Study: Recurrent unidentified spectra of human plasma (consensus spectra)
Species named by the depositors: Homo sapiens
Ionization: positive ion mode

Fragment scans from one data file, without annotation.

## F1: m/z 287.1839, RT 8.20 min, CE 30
Mass;norm. int.
62.0601;17
99.0679;14
144.1019;7
149.1038;6
153.1022;8
154.0862;100
155.0896;6
163.1013;4
171.1128;29
172.0968;38
184.1206;48
193.1259;14
196.1445;16
197.1285;13
214.1551;16
215.1391;4
222.8994;3
232.1656;4

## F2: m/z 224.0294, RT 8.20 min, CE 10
Mass;norm. int.
105.0334;2
141.9585;4
159.9691;4
182.9620;1
182.9850;1
199.9965;1
200.9724;4
201.0434;1
205.9900;1
206.9979;1
224.0294;100

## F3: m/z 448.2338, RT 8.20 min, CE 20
Mass;norm. int.
86.0947;63
87.0535;43
88.0376;14
101.0690;10
102.0533;15
133.0592;100
230.0761;16
269.9606;11
319.1395;10
326.1339;13
333.0836;21
340.0497;14
351.1932;11
365.9804;10
402.9273;19
428.2260;10
436.7402;11
442.2295;11

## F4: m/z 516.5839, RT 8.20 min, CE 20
Mass;norm. int.
70.0655;85
86.0968;98
187.0713;37
316.1868;100
319.6788;34
333.1845;39
342.1898;71
375.7290;34
384.7343;98
385.2357;44
389.7264;55
398.7316;89
399.2330;42
437.1811;47
481.7157;54
510.5805;53
510.9145;56
516.5837;35

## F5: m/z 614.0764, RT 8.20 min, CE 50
Mass;norm. int.
246.9896;4
263.9850;12
266.0008;5
281.9956;6
291.9798;35
293.9956;5
309.9904;59
328.0007;7
365.0479;19
383.0584;18
407.0221;6
409.0377;22
425.0330;7
427.0483;9
435.0169;24
453.0276;100
454.0307;9
471.0383;19

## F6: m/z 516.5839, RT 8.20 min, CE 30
Mass;norm. int.
60.0447;8
70.0653;100
84.0446;12
86.0967;50
101.0711;9
102.0551;14
115.0867;21
129.1024;8
159.0765;8
183.1492;14
185.0922;7
187.0713;10
316.1866;31
333.1843;8
373.1828;7
375.7292;8
437.1811;11
502.2251;10

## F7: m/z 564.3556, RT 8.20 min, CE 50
Mass;norm. int.
82.0650;2
110.0966;5
126.0914;3
153.1023;6
154.0862;100
155.0897;7
171.1127;16
172.0968;29
196.1445;12
197.1285;23
214.1550;5
215.1388;7
342.2020;2
367.2343;4

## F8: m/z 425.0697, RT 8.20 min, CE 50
Mass;norm. int.
56.9635;4
62.9805;6
105.0323;10
118.0641;4
180.0387;6
192.0324;3
210.0430;11
224.0286;100
225.0322;5
228.0537;2
236.0224;2
254.0328;3
325.9629;3

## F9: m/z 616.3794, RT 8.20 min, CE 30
Mass;norm. int.
154.0863;43
171.1128;18
172.0968;100
173.1002;7
263.1601;52
264.1636;4
342.2024;10
359.2287;12
367.2336;21
458.2975;22
485.3034;15
485.8042;6
512.3081;25
513.3118;6
530.8345;8
549.3604;4
603.3722;8
616.3800;10

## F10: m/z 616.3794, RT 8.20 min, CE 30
Mass;norm. int.
154.0861;59
171.1127;9
172.0967;80
173.1001;5
263.1601;55
314.7049;7
324.1917;7
342.2022;100
343.2054;16
400.2496;18
400.7518;8
433.2656;40
434.2695;7
485.3026;25
485.8048;12
530.8343;8
537.3403;9
616.3786;9

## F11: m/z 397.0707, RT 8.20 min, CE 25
Mass;norm. int.
91.0544;4
105.0336;17
192.0333;9
210.0439;33
218.0126;4
228.0545;7
236.0231;65
237.0264;5
254.0337;100
255.0372;7
325.8108;6
327.1017;37
328.1054;5
345.1125;4
353.0815;4
358.0603;4
368.9231;4
397.0708;15

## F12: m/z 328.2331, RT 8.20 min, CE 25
Mass;norm. int.
89.0598;100
91.0544;14
105.0336;81
133.0860;88
177.1122;26
194.9979;9
223.0164;8
235.8949;8
241.9666;13
242.9746;8
253.0186;11
254.8884;9
263.8904;23
264.8731;38
271.0290;23
282.0451;26
282.8835;26
283.1753;41

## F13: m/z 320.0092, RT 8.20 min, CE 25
Mass;norm. int.
105.0336;46
106.0652;8
179.0029;42
195.9819;19
206.9978;54
208.0066;7
209.0136;10
225.0084;5
233.9849;58
234.9929;26
236.0230;6
237.9084;7
250.8777;10
251.9955;100
253.0008;8
254.0338;8
255.8823;17
278.8974;7

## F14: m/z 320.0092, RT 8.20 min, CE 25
Mass;norm. int.
105.0335;100
179.0027;18
192.0110;4
195.9817;8
206.9977;24
208.0059;7
209.0136;4
210.0438;9
233.9848;27
234.9928;9
236.0231;23
237.0265;8
251.9955;35
254.0337;28
255.0373;10
279.0444;5
279.9900;5
302.1273;4

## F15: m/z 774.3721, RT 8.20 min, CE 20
Mass;norm. int.
129.1024;4
178.2306;2
184.0737;5
224.0297;2
258.1084;3
368.1930;2
499.2871;5
569.2947;2
586.3189;5
645.8208;3
733.3668;2
733.8607;4
742.8742;3
765.3663;21
765.8619;43
766.3611;28
766.8607;7
774.3718;100

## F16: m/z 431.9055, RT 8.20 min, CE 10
Mass;norm. int.
86.0947;8
132.1001;4
269.1415;5
322.6766;4
325.6838;10
326.1848;2
374.1915;2
382.7052;7
383.2063;3
388.2061;3
391.9142;2
408.8899;5
410.0062;2
420.8877;3
425.9017;4
426.2302;32
426.8981;10
431.9044;100

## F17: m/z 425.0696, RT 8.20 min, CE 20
Mass;norm. int.
224.0285;100
225.0319;5
264.0215;6
425.0695;34

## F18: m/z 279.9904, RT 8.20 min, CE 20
Mass;norm. int.
105.0335;100
106.0368;4
149.0233;17
162.0550;3
192.0104;4
208.0056;6
233.0697;11
236.0227;6
237.9085;4
245.0284;4
251.0801;6
254.0335;3
255.0368;2
257.8757;2
279.9901;2

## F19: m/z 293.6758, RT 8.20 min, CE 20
Mass;norm. int.
154.0861;3
221.1390;100

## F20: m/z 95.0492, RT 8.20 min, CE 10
Mass;norm. int.
54.0339;1
67.0543;2
71.0292;8
72.0280;1
77.0387;1
80.0345;1
83.0374;1
95.0493;100

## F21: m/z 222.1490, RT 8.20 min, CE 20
Mass;norm. int.
56.9650;1
89.0599;3
158.9966;1
175.0867;1
176.1436;1
177.0072;3
199.0279;3
199.9966;1
204.1384;48
205.1418;4
217.0385;3
222.1490;100

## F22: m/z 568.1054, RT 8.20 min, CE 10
Mass;norm. int.
312.1162;5
488.1481;4
489.1511;1
568.1046;100

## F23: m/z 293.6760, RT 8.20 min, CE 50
Mass;norm. int.
55.0542;8
81.0699;5
82.0650;7
83.0491;6
84.9598;14
99.0679;30
100.0757;8
110.0600;7
110.0965;15
111.0439;7
118.0863;29
126.0913;7
153.1023;10
154.0863;100
155.0897;7
172.0968;8
196.1445;10
197.1285;40

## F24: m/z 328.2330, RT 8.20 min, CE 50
Mass;norm. int.
56.9644;38
57.0694;18
70.0647;9
72.0804;84
84.9593;10
89.0593;52
90.0909;21
95.0487;43
98.9837;8
105.0331;100
105.0443;18
106.0647;9
118.0647;9
205.9896;9
210.0435;25
211.0470;10
224.0003;10
283.2629;9

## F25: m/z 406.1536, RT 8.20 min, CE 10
Mass;norm. int.
180.0650;1
364.9464;1
365.9808;1
382.9574;1
383.9537;1
406.1534;100

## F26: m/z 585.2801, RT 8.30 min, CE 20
Mass;norm. int.
110.0703;4
186.1229;14
214.1178;6
333.1666;2
351.1770;5
430.7038;3
431.2048;2
481.2270;3
508.2397;2
514.2425;11
514.5767;9
514.9106;3
550.5936;2
579.2762;12
579.6089;13
579.9416;8
580.2751;3
585.2797;100

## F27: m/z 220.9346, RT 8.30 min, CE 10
Mass;norm. int.
89.0592;10
90.9762;100
133.0856;13
134.0119;2
137.9871;10
139.0174;4
155.9330;2
157.0282;12
162.0072;6
175.0275;5
178.9490;4
178.9768;3
193.0024;5
196.9785;3
198.0006;42
198.0433;5
203.0336;2
220.9342;13

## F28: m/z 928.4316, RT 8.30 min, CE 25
Mass;norm. int.
84.0780;15
129.0996;54
147.1101;16
189.0845;14
204.1318;98
217.0795;42
230.1476;34
315.1642;19
333.1748;40
346.1224;24
404.2121;43
447.1705;30
505.2601;59
506.2631;12
704.3091;13
755.8720;17
756.3736;13
928.4312;100

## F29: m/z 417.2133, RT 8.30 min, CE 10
Mass;norm. int.
416.1637;1
417.2129;100

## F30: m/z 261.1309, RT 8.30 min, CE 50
Mass;norm. int.
55.9338;4
56.9643;53
58.9602;5
84.9593;100
91.0536;4
93.0567;5
95.0486;5
102.9699;16
105.0331;10
106.0645;5
111.8914;6
118.0648;19
120.9802;4
129.9020;10
147.9127;8
165.9233;6
210.0436;4
261.1309;11

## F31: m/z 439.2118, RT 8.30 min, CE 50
Mass;norm. int.
60.0437;21
70.0644;38
72.0801;11
83.0597;5
86.0958;7
103.0536;5
110.0706;100
111.0740;6
116.0700;5
120.0801;73
121.0835;5
158.0918;7
175.1184;23
186.1231;7
225.0977;7
255.1447;7
272.1713;11
359.2035;5

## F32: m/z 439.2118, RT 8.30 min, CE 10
Mass;norm. int.
60.0436;7
120.0801;22
180.1049;7
254.1408;3
272.1713;14
297.1553;3
359.2033;22
360.2065;3
416.8583;6
417.1925;3
430.4546;2
430.7012;2
434.7088;32
434.9593;36
435.2097;20
435.4597;6
435.7111;2
439.2117;100

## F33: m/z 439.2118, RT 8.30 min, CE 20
Mass;norm. int.
60.0437;38
88.0386;8
110.0706;5
120.0801;100
121.0835;8
175.1184;12
180.1049;12
186.1232;11
207.1123;7
235.1071;4
272.1714;65
273.1751;7
351.1773;4
359.2034;71
360.2064;11
430.4557;4
434.7088;8
434.9595;9

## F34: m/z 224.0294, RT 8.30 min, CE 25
Mass;norm. int.
62.9817;5
95.0854;2
105.0335;8
113.9636;11
137.9641;3
141.9585;5
155.9745;4
156.9824;2
159.9456;2
176.9805;3
177.9562;3
178.0973;2
179.0028;5
180.0396;7
183.0328;3
201.0434;7
205.9899;10
224.0294;100

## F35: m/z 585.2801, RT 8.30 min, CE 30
Mass;norm. int.
72.0798;18
110.0703;100
141.1013;8
169.0963;10
186.1229;76
214.1178;8
225.0975;15
255.1444;12
324.1480;6
333.1664;13
351.1770;13
359.2032;6
430.7042;6
508.2394;15
508.5731;11
510.2310;7
514.2426;14
514.5768;11

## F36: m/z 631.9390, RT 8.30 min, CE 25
Mass;norm. int.
84.0784;3
129.1000;4
189.0850;6
204.1323;9
217.0800;6
553.9103;2
559.9138;2
611.2600;1
611.5937;1
617.2632;13
617.5976;12
617.9318;6
618.2656;2
625.9354;12
626.2689;12
626.6029;7
626.9359;3
631.9387;100

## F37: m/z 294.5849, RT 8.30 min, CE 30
Mass;norm. int.
56.0489;4
68.0490;13
69.0568;5
70.0647;17
73.0279;4
86.0596;22
113.0706;17
114.0546;35
121.0280;19
131.0811;100
132.0843;4
173.0918;4
176.0704;8
202.1185;27
222.0760;24
248.0004;15
272.9956;5
276.0191;8

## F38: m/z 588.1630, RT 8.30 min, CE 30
Mass;norm. int.
238.0264;19
255.0293;13
265.0500;23
291.0530;12
293.0455;15
311.0566;11
332.0566;13
333.0631;35
341.0449;18
342.0523;14
343.0605;15
350.0665;33
351.0743;100
359.0555;33
367.0931;40
368.0768;13
368.1004;12
588.1625;52

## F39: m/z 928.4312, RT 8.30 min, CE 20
Mass;norm. int.
129.0985;4
147.1092;2
204.1309;16
217.0785;3
230.1467;3
333.1740;6
346.1217;2
404.2113;6
447.1696;6
505.2594;10
506.2629;2
575.2653;3
604.3288;2
704.3087;2
755.8722;3
756.3731;2
919.9232;2
928.4307;100

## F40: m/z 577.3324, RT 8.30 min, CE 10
Mass;norm. int.
576.5101;3
576.5688;4
577.3322;100
577.5186;7
577.5728;2

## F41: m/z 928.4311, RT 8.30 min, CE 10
Mass;norm. int.
928.4304;100

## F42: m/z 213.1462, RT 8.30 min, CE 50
Mass;norm. int.
55.0536;6
55.9337;17
56.9641;41
72.9365;19
84.9592;60
88.9520;6
90.9027;100
90.9472;21
102.9698;18
108.9134;19
108.9578;9
120.9804;11
126.9240;14
131.9294;7
131.9739;12
149.9401;22
149.9846;8
169.9327;5

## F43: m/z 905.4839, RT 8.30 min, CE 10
Mass;norm. int.
905.4832;100

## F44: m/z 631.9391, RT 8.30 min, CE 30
Mass;norm. int.
60.0418;15
84.0783;42
129.0999;33
130.0840;12
147.1106;15
154.0476;11
171.0742;13
189.0849;64
204.1322;59
217.0799;53
553.9103;11
617.2633;35
617.5974;31
617.9317;15
625.9353;27
626.2689;31
626.6021;15
631.9387;100

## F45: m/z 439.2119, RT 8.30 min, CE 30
Mass;norm. int.
60.0437;35
70.0645;9
72.0801;5
88.0387;6
110.0707;33
120.0802;100
121.0835;8
175.1184;31
180.1050;4
186.1232;19
207.1124;8
255.1447;10
272.1714;46
273.1752;5
333.1670;5
351.1772;6
359.2034;42
360.2065;7

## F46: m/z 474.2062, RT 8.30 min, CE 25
Mass;norm. int.
60.0425;17
72.0790;100
74.0582;37
84.0790;12
102.0532;14
129.1006;19
171.0749;11
173.0906;11
189.0856;48
204.1329;35
217.0806;37
253.1334;25
315.1654;16
333.1761;19
404.2136;39
421.4991;10
469.7034;17
469.9540;20

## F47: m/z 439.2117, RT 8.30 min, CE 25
Mass;norm. int.
60.0442;34
70.0650;5
87.0551;4
88.0392;7
110.0712;16
120.0806;100
121.0839;8
175.1188;24
180.1054;7
186.1236;17
207.1128;8
214.1184;3
255.1451;6
272.1716;53
273.1755;6
351.1778;6
359.2036;53
360.2066;8

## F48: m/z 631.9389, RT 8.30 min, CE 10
Mass;norm. int.
631.9386;100
632.2726;90

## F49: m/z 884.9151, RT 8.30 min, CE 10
Mass;norm. int.
884.9142;100

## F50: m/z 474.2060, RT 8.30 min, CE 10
Mass;norm. int.
72.0792;2
189.0859;1
217.0805;1
253.1335;5
404.2132;2
454.5218;1
454.8566;1
457.8499;1
463.8533;2
464.1886;2
469.7029;5
469.9532;4
470.2047;2
470.4538;1
474.2053;100

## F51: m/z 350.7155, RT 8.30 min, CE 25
Mass;norm. int.
101.0596;4
111.0441;5
153.1022;5
154.0862;32
171.1128;35
172.0969;23
184.1206;13
189.1234;11
197.1286;4
205.1499;9
206.1434;64
214.1551;24
236.0232;3
257.1973;10
260.1686;4
269.1734;100
278.1785;77
342.2024;5

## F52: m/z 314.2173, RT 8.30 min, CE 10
Mass;norm. int.
133.0853;3
177.1115;3
232.9280;5
248.9002;3
249.9022;2
250.9008;4
268.9115;5
272.8752;2
273.1006;6
273.9547;5
283.1750;100
284.1785;6
290.8868;3
290.9122;3
290.9698;4
291.1114;6
308.8997;3
314.2173;89

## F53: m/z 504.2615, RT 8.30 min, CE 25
Mass;norm. int.
84.0447;17
86.0967;48
102.0553;23
130.0501;13
148.0607;78
241.0822;13
258.1087;21
259.0927;30
276.1192;17
365.6797;28
375.2191;19
408.2243;29
408.7257;13
422.2218;24
430.7349;23
495.7486;55
496.2499;28
504.2615;100

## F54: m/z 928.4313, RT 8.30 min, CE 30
Mass;norm. int.
72.0769;14
84.0769;39
129.0985;100
130.0826;11
147.1092;21
173.0885;10
186.1202;18
189.0836;30
204.1309;100
217.0786;69
230.1467;39
315.1635;32
333.1740;34
346.1217;30
404.2115;39
447.1698;18
505.2595;48
604.3282;9

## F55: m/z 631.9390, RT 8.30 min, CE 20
Mass;norm. int.
204.1321;2
217.0800;1
617.2624;4
617.5970;4
617.9312;2
625.9351;4
626.2691;4
626.6033;2
631.9386;100

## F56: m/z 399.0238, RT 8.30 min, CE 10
Mass;norm. int.
237.0070;6
255.0173;6
255.1950;3
283.0120;4
292.9966;50
293.9998;4
311.0071;36
335.0067;3
335.1160;5
353.0176;100
353.1268;8
354.0209;12
358.1321;5
359.0343;13
371.0282;77
372.0317;8
376.1423;5
399.0231;37

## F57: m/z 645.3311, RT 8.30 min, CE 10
Mass;norm. int.
645.3309;100

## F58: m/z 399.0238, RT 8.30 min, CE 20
Mass;norm. int.
183.0028;24
184.0735;17
213.0070;21
232.9969;11
237.0070;78
251.0075;10
255.0175;99
265.0019;71
283.0125;71
291.0177;9
292.9967;100
294.0003;9
311.0074;82
312.0109;6
335.1164;15
353.0176;22
353.1268;25
371.0283;10

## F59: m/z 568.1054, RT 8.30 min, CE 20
Mass;norm. int.
312.1163;98
313.1196;11
488.1483;65
489.1519;10
568.1049;100

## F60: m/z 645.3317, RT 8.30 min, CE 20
Mass;norm. int.
175.1191;1
445.2517;2
645.3311;100

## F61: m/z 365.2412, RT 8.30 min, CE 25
Mass;norm. int.
189.0157;2
190.0861;7
194.1151;100
195.1186;5

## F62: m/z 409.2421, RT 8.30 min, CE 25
Mass;norm. int.
265.1521;100
266.1556;9

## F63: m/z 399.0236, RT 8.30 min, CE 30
Mass;norm. int.
71.0855;6
144.9808;6
162.9913;17
183.0029;13
184.0733;23
194.9964;26
213.0070;99
231.0176;17
232.9967;6
237.0069;79
241.0018;11
255.0175;100
256.0207;7
265.0018;28
283.0123;26
292.9965;7
311.0075;6
353.1264;8

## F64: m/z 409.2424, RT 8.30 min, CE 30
Mass;norm. int.
265.1521;100
266.1557;9

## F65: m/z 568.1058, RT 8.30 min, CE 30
Mass;norm. int.
312.1163;100
313.1196;11
488.1482;27
489.1514;4
568.1057;4

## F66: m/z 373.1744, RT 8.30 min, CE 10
Mass;norm. int.
84.0431;7
101.0697;7
130.0487;8
130.0640;16
147.0754;100
241.0813;9
258.1078;17
283.1746;13
285.1341;6
286.1421;11
300.1396;19
350.0017;8
355.6553;8
356.1475;7
364.1692;8
364.6610;61
365.1621;21
373.1743;82

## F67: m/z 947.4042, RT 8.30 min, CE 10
Mass;norm. int.
148.3614;1
148.3800;2
872.3366;1
947.4036;100

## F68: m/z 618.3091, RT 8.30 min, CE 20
Mass;norm. int.
72.0811;25
86.0967;18
101.0712;18
106.0502;19
129.1024;17
173.0922;24
217.0820;100
235.0926;63
258.1086;33
345.1405;29
346.1241;14
357.1770;19
363.1512;72
487.2503;14
531.2409;18
565.7879;15
600.3357;51
618.3116;31

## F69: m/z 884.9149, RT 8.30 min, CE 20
Mass;norm. int.
129.0984;3
147.1089;1
204.1307;8
230.1464;3
333.1738;3
360.1374;1
404.2113;3
488.2323;1
505.2592;5
506.2619;1
604.3289;1
617.2749;1
755.8725;4
756.3727;2
875.9095;11
876.4102;10
876.9114;3
884.9146;100

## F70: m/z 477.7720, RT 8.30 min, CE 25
Mass;norm. int.
70.0654;18
86.0967;23
127.0867;44
155.0816;100
156.0849;6
185.1649;5
211.1439;4
217.0386;7
235.0493;5
240.1706;23
268.1656;63
269.1686;7
322.2130;4
331.2089;12
339.2389;33
340.2425;5
367.2338;14
459.2671;25

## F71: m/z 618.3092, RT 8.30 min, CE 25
Mass;norm. int.
72.0811;59
86.0967;19
101.0712;40
102.0552;18
106.0501;33
129.1025;20
145.0972;14
173.0921;15
217.0820;100
228.1345;16
235.0926;31
241.0819;16
258.1085;40
328.1144;13
345.1404;37
357.1770;18
363.1509;35
600.3349;29

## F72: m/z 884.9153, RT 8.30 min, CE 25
Mass;norm. int.
84.0767;15
129.0983;61
147.1090;13
204.1307;80
230.1465;40
259.0892;14
315.1632;15
333.1738;33
404.2113;32
505.2595;48
599.2647;11
617.2761;12
705.3581;12
755.8719;24
756.3731;15
875.9095;34
876.4099;29
884.9147;100

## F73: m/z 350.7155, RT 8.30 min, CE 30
Mass;norm. int.
101.0597;7
111.0440;7
153.1023;11
154.0862;100
155.0896;8
171.1128;58
172.0968;69
184.1206;37
189.1234;14
196.1445;11
197.1285;14
205.1498;11
206.1434;75
214.1550;24
257.1971;17
269.1732;38
278.1786;31
342.2021;10

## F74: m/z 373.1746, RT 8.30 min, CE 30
Mass;norm. int.
84.0433;100
89.0586;11
101.0699;18
102.0539;13
110.0703;58
129.0649;12
130.0490;70
130.0642;100
147.0755;43
222.1126;14
241.0815;25
244.9291;10
254.0331;11
257.1391;61
285.1342;93
286.1377;12
324.1452;48
344.1192;41
